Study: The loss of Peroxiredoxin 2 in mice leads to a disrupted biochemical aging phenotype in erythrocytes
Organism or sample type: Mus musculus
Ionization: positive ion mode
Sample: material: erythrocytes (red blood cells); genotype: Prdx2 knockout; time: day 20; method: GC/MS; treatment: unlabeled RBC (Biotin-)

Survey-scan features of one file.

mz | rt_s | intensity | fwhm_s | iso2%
187.9 | 334 | 2.6e5 | 1 | -
205.1 | 334 | 2.5e5 | 1 | -
168.1 | 334 | 2.1e5 | 1 | -
192.1 | 334 | 2.0e5 | 2 | -
252.0 | 334 | 1.9e5 | 1 | -
193.1 | 334 | 1.5e5 | 2 | -
76.1 | 334 | 1.3e5 | 4 | -
130.7 | 334 | 1.0e5 | 2 | -
151.2 | 334 | 1.0e5 | 1 | -
59.1 | 334 | 1.0e5 | 2 | -
232.1 | 334 | 9.4e4 | 1 | -
131.2 | 334 | 8.8e4 | 2 | -
70.2 | 334 | 8.0e4 | 1 | -
190.2 | 334 | 7.4e4 | 1 | -
217.3 | 334 | 6.5e4 | 1 | -
116.0 | 334 | 6.3e4 | 1 | -
206.3 | 335 | 1.5e5 | 2 | -
188.4 | 335 | 1.4e5 | 1 | -
247.4 | 335 | 1.3e5 | 1 | -
71.2 | 335 | 7.5e4 | 2 | -
103.1 | 335 | 6.7e4 | 2 | -
66.1 | 335 | 7.1e4 | 4 | -
206.3 | 337 | 1.3e5 | 2 | -
78.1 | 338 | 1.0e5 | 3 | -
56.1 | 338 | 1.6e5 | 1 | -
197.2 | 338 | 1.3e5 | 1 | -
71.9 | 338 | 2.6e5 | 2 | -
132.6 | 338 | 8.8e4 | 1 | -
243.2 | 338 | 1.6e5 | 1 | -
70.1 | 338 | 1.3e5 | 1 | -
66.1 | 338 | 8.8e4 | 2 | -
57.1 | 338 | 8.5e4 | 2 | -
132.0 | 338 | 8.2e4 | 1 | -
267.0 | 338 | 6.8e4 | 1 | -
220.5 | 338 | 6.5e4 | 2 | -
133.1 | 339 | 2.2e5 | 2 | -
100.0 | 339 | 2.1e5 | 2 | -
221.2 | 339 | 2.0e5 | 1 | 26
191.3 | 339 | 1.9e5 | 1 | -
150.2 | 339 | 1.5e5 | 1 | -
265.9 | 339 | 1.5e5 | 1 | -
152.1 | 339 | 1.3e5 | 1 | -
177.0 | 339 | 1.3e5 | 2 | -
58.1 | 339 | 1.2e5 | 2 | -
115.1 | 339 | 1.1e5 | 1 | -
242.0 | 339 | 1.0e5 | 1 | -
131.3 | 339 | 1.0e5 | 2 | -
130.6 | 339 | 9.3e4 | 1 | -
158.0 | 339 | 8.4e4 | 1 | -
102.1 | 339 | 7.8e4 | 2 | -
266.3 | 339 | 7.8e4 | 1 | -
262.2 | 339 | 7.3e4 | 2 | 24
135.0 | 339 | 7.2e4 | 1 | -
179.2 | 339 | 7.0e4 | 1 | -
153.1 | 339 | 6.7e4 | 1 | -
117.1 | 339 | 6.6e4 | 2 | -
55.1 | 339 | 6.4e4 | 2 | -
130.9 | 339 | 1.5e5 | 2 | -
59.1 | 339 | 1.1e5 | 2 | -
190.8 | 339 | 1.1e5 | 2 | -
177.4 | 339 | 1.0e5 | 2 | -
71.2 | 339 | 1.0e5 | 2 | -
168.1 | 339 | 9.1e4 | 1 | -
189.1 | 339 | 8.6e4 | 2 | -
99.4 | 339 | 7.8e4 | 2 | -
193.0 | 339 | 9.9e4 | 3 | -
209.2 | 340 | 9.0e4 | 1 | -
96.0 | 340 | 6.9e4 | 3 | -
131.2 | 341 | 8.1e4 | 2 | -
56.1 | 341 | 2.7e5 | 1 | -
171.3 | 341 | 1.1e5 | 2 | -
120.1 | 341 | 9.1e4 | 2 | -
240.2 | 341 | 8.7e4 | 1 | -
193.1 | 342 | 1.1e5 | 2 | -
95.3 | 342 | 7.1e4 | 1 | -
206.3 | 342 | 1.2e5 | 3 | -
392.1 | 342 | 6.9e4 | 2 | 22
100.1 | 342 | 3.0e5 | 2 | -
206.0 | 343 | 1.0e5 | 1 | -
282.1 | 344 | 8.2e4 | 1 | -
143.8 | 344 | 1.2e5 | 2 | -
188.1 | 344 | 8.7e4 | 4 | -
130.2 | 345 | 1.5e5 | 2 | -
202.3 | 345 | 1.3e5 | 1 | -
174.3 | 345 | 8.4e4 | 1 | -
100.0 | 345 | 7.1e4 | 3 | -
283.2 | 345 | 6.6e4 | 1 | -
173.9 | 345 | 9.5e4 | 1 | -
146.1 | 346 | 1.1e5 | 2 | -
59.0 | 346 | 8.3e4 | 3 | -
89.2 | 346 | 7.1e4 | 1 | -
75.8 | 347 | 6.5e4 | 2 | -
65.9 | 347 | 7.8e4 | 4 | -
209.1 | 347 | 1.0e5 | 7 | -
206.7 | 348 | 2.0e5 | 2 | -
133.1 | 348 | 1.5e5 | 3 | -
149.1 | 348 | 7.6e4 | 5 | -
255.1 | 348 | 2.2e5 | 1 | 6
210.5 | 348 | 1.6e5 | 1 | -
227.1 | 348 | 1.4e5 | 1 | -
